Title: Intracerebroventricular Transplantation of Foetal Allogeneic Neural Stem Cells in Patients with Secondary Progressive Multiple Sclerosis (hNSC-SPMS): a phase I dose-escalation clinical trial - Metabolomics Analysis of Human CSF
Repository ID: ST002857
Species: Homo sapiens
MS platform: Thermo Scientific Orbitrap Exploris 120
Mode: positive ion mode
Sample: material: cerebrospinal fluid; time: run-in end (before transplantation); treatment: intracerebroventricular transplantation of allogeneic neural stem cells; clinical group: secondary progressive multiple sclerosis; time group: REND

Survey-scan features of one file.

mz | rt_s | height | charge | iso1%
89.507 | 3 | 2.6e7 | - | -
88.509 | 3 | 1.6e6 | - | -
287.889 | 3 | 1.2e6 | 1 | 6
68.993 | 3 | 1.2e6 | - | -
90.507 | 3 | 9.1e5 | - | -
118.528 | 4 | 1.7e6 | - | -
90.009 | 5 | 1.5e6 | - | -
90.507 | 5 | 8.9e5 | - | -
74.096 | 27 | 1.1e6 | 1 | 4
99.512 | 35 | 2.1e6 | - | -
90.526 | 36 | 4.1e6 | - | -
96.553 | 36 | 3.8e6 | - | -
255.939 | 36 | 2.4e6 | 1 | 12
81.521 | 36 | 1.6e6 | 1 | 6
70.012 | 36 | 9.2e5 | - | -
79.018 | 36 | 9.1e5 | - | -
72.028 | 36 | 1.9e6 | - | -
125.986 | 36 | 1.1e6 | - | -
73.532 | 36 | 5.9e7 | 1 | 0
151.035 | 36 | 3.3e7 | 1 | 13
128.019 | 36 | 1.5e7 | 1 | 13
242.000 | 36 | 9.8e6 | 1 | 22
110.009 | 36 | 9.5e6 | 1 | 12
83.039 | 36 | 7.9e6 | - | -
74.531 | 36 | 7.1e6 | - | -
102.553 | 36 | 6.6e6 | 1 | 1
74.032 | 36 | 5.9e6 | - | -
123.040 | 36 | 5.5e6 | 1 | 5
265.016 | 36 | 5.3e6 | 1 | 23
95.044 | 36 | 5.1e6 | - | -
94.546 | 36 | 4.1e6 | - | -
223.989 | 36 | 3.0e6 | 1 | 23
94.547 | 36 | 2.8e6 | - | -
100.025 | 36 | 2.1e6 | 1 | 12
169.046 | 36 | 1.4e6 | 1 | 16
89.545 | 36 | 1.3e6 | - | -
82.537 | 36 | 1.7e8 | 1 | 0
94.045 | 36 | 3.4e7 | 1 | 0
83.536 | 36 | 2.8e7 | - | -
71.029 | 36 | 2.2e7 | - | -
83.038 | 36 | 2.0e7 | - | -
71.529 | 36 | 2.2e6 | - | -
74.033 | 36 | 2.1e6 | - | -
92.040 | 36 | 2.0e6 | - | -
91.543 | 36 | 1.7e6 | - | -
82.014 | 36 | 1.5e6 | 1 | 11
84.038 | 36 | 1.4e6 | - | -
91.045 | 36 | 1.2e6 | - | -
146.030 | 36 | 1.1e6 | 1 | 14
141.051 | 36 | 8.9e5 | 1 | 16
147.113 | 37 | 1.7e6 | 1 | 6
268.961 | 37 | 8.3e5 | 1 | 26
318.937 | 38 | 1.5e6 | 1 | 27
386.925 | 38 | 1.1e6 | 1 | 27
454.912 | 38 | 9.1e5 | 1 | 32
522.900 | 38 | 8.2e5 | 1 | 31
272.944 | 38 | 8.7e6 | 1 | 11
204.957 | 38 | 3.7e6 | 1 | 12
408.919 | 39 | 5.5e6 | 1 | 17
340.932 | 39 | 5.1e6 | 1 | 11
476.907 | 39 | 4.3e6 | 1 | 18
612.882 | 39 | 3.5e6 | 1 | 18
544.895 | 39 | 3.4e6 | 1 | 23
680.869 | 39 | 3.3e6 | 1 | 22
748.857 | 39 | 2.9e6 | 1 | 28
816.844 | 39 | 2.1e6 | 1 | 31
759.854 | 39 | 2.0e6 | 1 | 27
725.860 | 39 | 2.0e6 | 2 | 45
691.867 | 39 | 1.9e6 | 1 | 21
884.832 | 39 | 1.8e6 | 1 | 30
353.266 | 39 | 1.7e6 | 1 | 17
827.841 | 39 | 1.5e6 | 2 | 52
657.873 | 39 | 1.5e6 | 1 | 61
861.835 | 39 | 1.3e6 | 1 | 58
895.829 | 39 | 1.2e6 | 1 | 36
929.823 | 39 | 1.0e6 | 1 | 54
623.879 | 39 | 1.0e6 | 1 | 22
952.819 | 39 | 8.9e5 | 1 | 42
430.914 | 39 | 2.7e7 | 1 | 6
362.926 | 39 | 2.5e7 | 1 | 5
498.901 | 39 | 1.8e7 | 1 | 8
634.876 | 39 | 1.6e7 | 1 | 10
566.889 | 39 | 1.5e7 | 1 | 8
702.864 | 39 | 1.4e7 | 1 | 12
770.851 | 39 | 1.1e7 | 1 | 13
294.939 | 39 | 7.9e6 | 1 | 4
838.839 | 39 | 7.5e6 | 1 | 14
906.826 | 39 | 5.0e6 | 1 | 20
668.870 | 39 | 4.2e6 | 1 | 11
736.858 | 39 | 4.1e6 | 1 | 13
804.845 | 39 | 3.4e6 | 1 | 13
872.832 | 39 | 2.2e6 | 1 | 19
600.883 | 39 | 2.1e6 | 1 | 10
793.848 | 39 | 2.0e6 | 1 | 42
446.888 | 39 | 1.3e6 | - | -
703.366 | 39 | 1.2e6 | 2 | 127
940.820 | 39 | 1.2e6 | 1 | 18
378.900 | 39 | 1.2e6 | - | -
485.113 | 39 | 1.1e6 | 1 | 42
270.978 | 39 | 1.1e6 | - | -
744.845 | 39 | 1.0e6 | - | -
514.875 | 39 | 9.6e5 | - | -
635.378 | 39 | 9.5e5 | - | -
633.151 | 39 | 9.2e5 | 1 | 53
226.951 | 39 | 1.0e8 | 1 | 4
90.977 | 39 | 3.0e7 | 1 | 1
158.964 | 39 | 2.3e7 | 1 | 2
425.215 | 39 | 6.0e6 | 1 | 22
242.925 | 39 | 3.8e6 | - | -
420.885 | 39 | 1.1e7 | - | -
352.898 | 39 | 9.9e6 | - | -
478.844 | 39 | 4.0e6 | - | -
284.910 | 39 | 2.6e6 | - | -
175.119 | 39 | 2.6e6 | 1 | 7
219.083 | 39 | 2.0e6 | - | -
135.003 | 39 | 1.6e6 | - | -
559.132 | 39 | 1.3e6 | 1 | 45
205.155 | 39 | 1.3e6 | - | -
197.101 | 39 | 9.8e5 | - | -
216.923 | 40 | 4.2e7 | 1 | 2
342.869 | 40 | 5.2e6 | - | -
400.827 | 40 | 5.2e6 | - | -
402.824 | 40 | 5.0e6 | - | -
274.881 | 40 | 4.1e6 | - | -
344.866 | 40 | 3.5e6 | - | -
460.783 | 40 | 3.1e6 | - | -
276.878 | 40 | 2.7e6 | - | -
458.786 | 40 | 2.6e6 | - | -
232.897 | 40 | 1.8e6 | - | -
189.160 | 40 | 1.7e6 | 1 | 9
462.780 | 40 | 1.5e6 | - | -
404.822 | 40 | 1.4e6 | - | -
530.768 | 40 | 1.1e6 | - | -
262.916 | 40 | 8.5e5 | - | -
206.894 | 40 | 1.1e7 | - | -
208.891 | 40 | 7.4e6 | - | -
392.796 | 40 | 4.2e6 | - | -
390.799 | 40 | 3.4e6 | - | -
332.840 | 40 | 3.1e6 | - | -
450.754 | 40 | 2.9e6 | - | -
334.837 | 40 | 2.8e6 | - | -
394.793 | 40 | 1.9e6 | - | -
452.751 | 40 | 1.9e6 | - | -
448.757 | 40 | 1.6e6 | - | -
148.935 | 40 | 1.5e6 | - | -
210.888 | 40 | 1.3e6 | - | -
336.834 | 40 | 9.8e5 | - | -
80.948 | 40 | 2.7e7 | - | -
82.945 | 40 | 1.0e7 | - | -
264.852 | 40 | 5.1e6 | - | -
266.850 | 40 | 5.0e6 | - | -
326.805 | 40 | 2.3e6 | - | -
508.713 | 40 | 1.9e6 | - | -
268.847 | 40 | 1.5e6 | - | -
566.672 | 40 | 1.5e6 | - | -
510.710 | 40 | 1.4e6 | - | -
568.669 | 40 | 1.4e6 | - | -
506.716 | 40 | 9.8e5 | - | -
626.627 | 40 | 9.5e5 | - | -
624.630 | 40 | 8.3e5 | - | -
256.821 | 40 | 1.2e7 | - | -
254.824 | 40 | 9.5e6 | - | -
314.779 | 40 | 6.2e6 | - | -
258.818 | 40 | 5.8e6 | - | -
196.865 | 40 | 5.8e6 | - | -
382.767 | 40 | 5.7e6 | - | -
198.862 | 40 | 5.5e6 | - | -
324.808 | 40 | 5.0e6 | - | -
374.735 | 40 | 4.4e6 | - | -
440.725 | 40 | 4.2e6 | - | -
430.697 | 40 | 4.2e6 | - | -
316.776 | 40 | 4.2e6 | - | -
312.782 | 40 | 4.1e6 | - | -
432.694 | 40 | 4.0e6 | - | -
138.906 | 40 | 3.8e6 | - | -
322.811 | 40 | 3.7e6 | - | -
384.764 | 40 | 3.7e6 | - | -
380.770 | 40 | 3.7e6 | - | -
442.722 | 40 | 3.3e6 | - | -
500.681 | 40 | 2.7e6 | - | -
498.684 | 40 | 2.7e6 | - | -
96.922 | 40 | 2.7e6 | - | -
490.652 | 40 | 2.5e6 | - | -
488.655 | 40 | 2.4e6 | - | -
140.904 | 40 | 2.4e6 | - | -
438.728 | 40 | 2.1e6 | - | -
558.640 | 40 | 2.0e6 | - | -
556.643 | 40 | 1.8e6 | - | -
200.859 | 40 | 1.8e6 | - | -
428.699 | 40 | 1.7e6 | - | -
492.649 | 40 | 1.6e6 | - | -
616.599 | 40 | 1.6e6 | - | -
444.720 | 40 | 1.5e6 | - | -
502.678 | 40 | 1.4e6 | - | -
318.773 | 40 | 1.4e6 | - | -
546.614 | 40 | 1.3e6 | - | -
606.570 | 40 | 1.3e6 | - | -
496.687 | 40 | 1.3e6 | - | -
260.815 | 40 | 1.2e6 | - | -
560.637 | 40 | 1.2e6 | - | -
386.761 | 40 | 1.1e6 | - | -
614.601 | 40 | 1.1e6 | - | -
618.596 | 40 | 1.1e6 | - | -
608.567 | 40 | 1.1e6 | - | -
272.795 | 40 | 9.4e5 | - | -
398.741 | 40 | 9.1e5 | - | -
222.868 | 40 | 9.1e5 | - | -
388.712 | 40 | 9.1e5 | - | -
604.573 | 40 | 8.8e5 | - | -
674.557 | 40 | 8.8e5 | - | -
486.658 | 40 | 8.5e5 | - | -
372.738 | 41 | 5.2e6 | - | -
370.741 | 41 | 2.9e6 | - | -
188.176 | 41 | 2.6e6 | - | -
434.691 | 41 | 2.2e6 | - | -
376.732 | 41 | 1.8e6 | - | -
548.611 | 41 | 1.6e6 | - | -
248.999 | 41 | 1.3e6 | - | -
550.608 | 41 | 1.2e6 | - | -
203.052 | 41 | 1.3e8 | 1 | 6
205.068 | 41 | 1.5e7 | 1 | 5
175.058 | 41 | 7.0e6 | - | -
383.116 | 41 | 6.6e6 | 1 | 12
169.058 | 41 | 6.4e6 | 1 | 4
191.040 | 41 | 5.9e6 | 1 | 6
219.026 | 41 | 5.8e6 | - | -
140.068 | 41 | 5.8e6 | - | -
225.034 | 41 | 2.5e6 | - | -
504.871 | 41 | 1.2e6 | - | -
782.443 | 41 | 1.0e6 | - | -
784.440 | 41 | 8.9e5 | - | -
306.958 | 41 | 8.8e5 | - | -
780.446 | 41 | 8.5e5 | - | -
366.913 | 41 | 8.5e5 | - | -
502.874 | 41 | 8.4e5 | - | -
364.916 | 41 | 8.3e5 | - | -
162.112 | 41 | 3.8e7 | 1 | 8
104.107 | 41 | 1.6e7 | - | -
147.076 | 41 | 8.2e6 | - | -
318.970 | 41 | 4.2e6 | 1 | 6
494.843 | 41 | 4.0e6 | 1 | 7
376.928 | 41 | 3.1e6 | - | -
378.925 | 41 | 3.1e6 | - | -
188.103 | 41 | 2.3e6 | - | -
160.097 | 41 | 2.3e6 | - | -
492.846 | 41 | 2.3e6 | - | -
263.074 | 41 | 1.7e6 | - | -
670.716 | 41 | 1.1e6 | - | -
552.802 | 41 | 1.0e6 | - | -
610.760 | 41 | 1.0e6 | - | -
380.923 | 41 | 9.6e5 | - | -
612.757 | 41 | 9.5e5 | - | -
668.719 | 41 | 8.9e5 | - | -
114.066 | 42 | 3.8e7 | - | -
76.076 | 42 | 1.9e7 | - | -
136.048 | 42 | 5.9e6 | 1 | 4
189.135 | 42 | 1.5e6 | - | -
238.967 | 42 | 8.5e5 | - | -
132.077 | 42 | 2.6e7 | 1 | 5
74.060 | 42 | 1.1e7 | - | -
121.072 | 42 | 6.2e6 | - | -
181.008 | 42 | 3.2e6 | - | -
154.059 | 42 | 3.0e6 | - | -
249.107 | 42 | 1.4e6 | - | -
176.041 | 42 | 1.1e6 | - | -
316.111 | 42 | 8.4e5 | - | -
219.170 | 42 | 2.0e6 | - | -
166.084 | 42 | 1.9e6 | - | -
275.171 | 42 | 1.0e6 | - | -
187.058 | 42 | 1.0e6 | - | -
215.016 | 42 | 3.7e7 | 1 | 7
204.123 | 42 | 3.2e7 | 1 | 10
144.102 | 42 | 2.2e7 | 1 | 8
236.998 | 42 | 2.0e7 | 1 | 7
118.086 | 42 | 1.1e7 | 1 | 5
229.155 | 42 | 7.5e6 | 1 | 11
241.155 | 42 | 5.7e6 | 1 | 12
221.003 | 42 | 4.6e6 | 1 | 6
182.081 | 42 | 4.6e6 | 1 | 8
247.042 | 42 | 4.4e6 | 1 | 6
160.133 | 42 | 3.5e6 | - | -
258.980 | 42 | 3.3e6 | - | -
435.012 | 42 | 2.3e6 | - | -
169.036 | 42 | 2.1e6 | - | -
177.039 | 42 | 1.8e6 | - | -
218.139 | 42 | 1.8e6 | - | -
230.186 | 42 | 1.8e6 | - | -
439.043 | 42 | 1.6e6 | - | -
150.058 | 42 | 1.4e6 | - | -
137.046 | 42 | 1.2e6 | - | -
384.115 | 42 | 1.2e6 | 1 | 15
242.985 | 42 | 1.1e6 | - | -
267.059 | 42 | 1.1e6 | - | -
327.080 | 42 | 9.1e5 | - | -
173.042 | 42 | 8.9e5 | - | -
165.055 | 42 | 8.2e5 | - | -
132.102 | 43 | 1.1e7 | 1 | 7
147.076 | 43 | 4.3e6 | - | -
130.050 | 43 | 4.0e6 | 1 | 6
261.058 | 43 | 3.8e6 | 1 | 8
159.028 | 43 | 1.9e6 | - | -
262.128 | 43 | 1.8e6 | - | -
86.097 | 43 | 1.6e6 | - | -
72.081 | 43 | 9.6e5 | - | -
232.154 | 43 | 9.2e5 | - | -
166.086 | 43 | 4.1e6 | 1 | 9
135.003 | 43 | 1.4e6 | - | -
132.987 | 43 | 9.9e5 | - | -
172.956 | 48 | 2.4e6 | 1 | 4
172.977 | 52 | 9.7e5 | 1 | 4
169.036 | 54 | 1.6e6 | 1 | 5
150.058 | 54 | 2.1e6 | 1 | 2
215.016 | 54 | 4.1e7 | 1 | 7
287.980 | 54 | 9.4e6 | 1 | 8
438.981 | 54 | 5.6e6 | 1 | 13
210.061 | 54 | 3.1e6 | 1 | 6
137.046 | 54 | 2.2e6 | - | -
129.018 | 54 | 1.4e6 | - | -
437.973 | 54 | 1.4e6 | - | -
247.129 | 54 | 8.7e5 | - | -
175.024 | 54 | 8.3e5 | 1 | 6
74.096 | 55 | 1.7e6 | 1 | 2
331.284 | 55 | 1.6e6 | - | -
153.041 | 55 | 1.1e6 | 1 | 11
242.982 | 55 | 9.1e5 | 1 | 7
182.081 | 55 | 6.9e6 | 1 | 9
130.050 | 55 | 3.3e6 | 1 | 5
165.055 | 55 | 1.3e6 | 1 | 10
172.977 | 57 | 9.2e5 | 1 | 4
371.101 | 59 | 1.8e6 | - | -
132.102 | 60 | 7.2e6 | 1 | 7
86.097 | 60 | 1.1e6 | 1 | 4
463.131 | 80 | 8.9e5 | - | -
87.004 | 86 | 1.4e6 | - | -
166.086 | 88 | 4.5e6 | 1 | 10
118.086 | 88 | 8.3e5 | - | -
99.512 | 89 | 2.2e6 | - | -
159.969 | 89 | 1.4e6 | - | -
100.510 | 89 | 9.8e5 | - | -
77.999 | 95 | 9.9e5 | - | -
158.961 | 100 | 1.5e6 | - | -
384.115 | 104 | 3.9e6 | 1 | 16
121.966 | 106 | 1.3e6 | - | -
185.128 | 106 | 3.3e6 | 1 | 8
207.110 | 106 | 1.8e6 | 1 | 9
205.097 | 107 | 1.4e7 | 1 | 11
188.071 | 107 | 1.2e7 | 1 | 11
181.072 | 107 | 5.5e6 | 1 | 6
95.061 | 107 | 2.6e6 | 1 | 3
214.063 | 108 | 1.4e6 | - | -
246.170 | 108 | 1.3e6 | - | -
247.144 | 108 | 9.5e5 | - | -
130.159 | 109 | 2.9e6 | 1 | 10
955.121 | 109 | 1.3e6 | - | -
891.580 | 109 | 1.2e6 | - | -
891.647 | 109 | 1.2e6 | - | -
891.713 | 109 | 9.8e5 | 1 | 27
891.447 | 109 | 9.4e5 | 3 | 87
835.858 | 109 | 9.4e5 | - | -
955.192 | 109 | 9.3e5 | 1 | 21
836.044 | 109 | 9.2e5 | - | -
955.262 | 109 | 9.0e5 | - | -
835.982 | 109 | 8.7e5 | 1 | 18
835.920 | 109 | 8.6e5 | - | -
114.092 | 110 | 8.7e5 | - | -
195.088 | 110 | 9.2e6 | 1 | 8
197.128 | 110 | 2.3e6 | - | -
99.512 | 110 | 1.7e6 | - | -
180.102 | 111 | 1.3e6 | - | -
504.338 | 111 | 8.3e5 | - | -
98.512 | 111 | 2.9e7 | - | -
89.507 | 111 | 1.5e7 | - | -
113.964 | 111 | 5.9e6 | - | -
97.515 | 111 | 1.8e6 | - | -
131.974 | 111 | 1.2e6 | - | -
99.014 | 112 | 2.1e6 | - | -
74.096 | 112 | 1.3e6 | - | -
90.009 | 112 | 9.4e5 | - | -
99.512 | 112 | 1.6e6 | - | -
211.144 | 112 | 1.0e6 | - | -
118.528 | 113 | 1.3e6 | - | -
171.099 | 113 | 2.4e6 | - | -
403.233 | 114 | 5.6e6 | 1 | 22
111.020 | 114 | 3.9e6 | - | -
112.018 | 114 | 1.6e6 | - | -
329.160 | 114 | 8.4e5 | - | -
154.990 | 114 | 5.8e6 | 1 | 4
109.023 | 114 | 1.7e6 | - | -
88.509 | 114 | 9.8e5 | - | -
110.020 | 115 | 2.8e7 | - | -
110.522 | 115 | 2.6e6 | - | -
246.243 | 115 | 9.0e5 | - | -
141.959 | 116 | 5.1e6 | 1 | 3
159.969 | 116 | 1.5e6 | - | -
182.985 | 116 | 1.0e7 | 1 | 5
167.055 | 116 | 8.2e6 | 1 | 3
149.045 | 116 | 6.5e6 | 1 | 5
190.071 | 116 | 4.0e6 | - | -
185.115 | 117 | 5.4e6 | 1 | 8
163.133 | 117 | 1.0e6 | 1 | 11
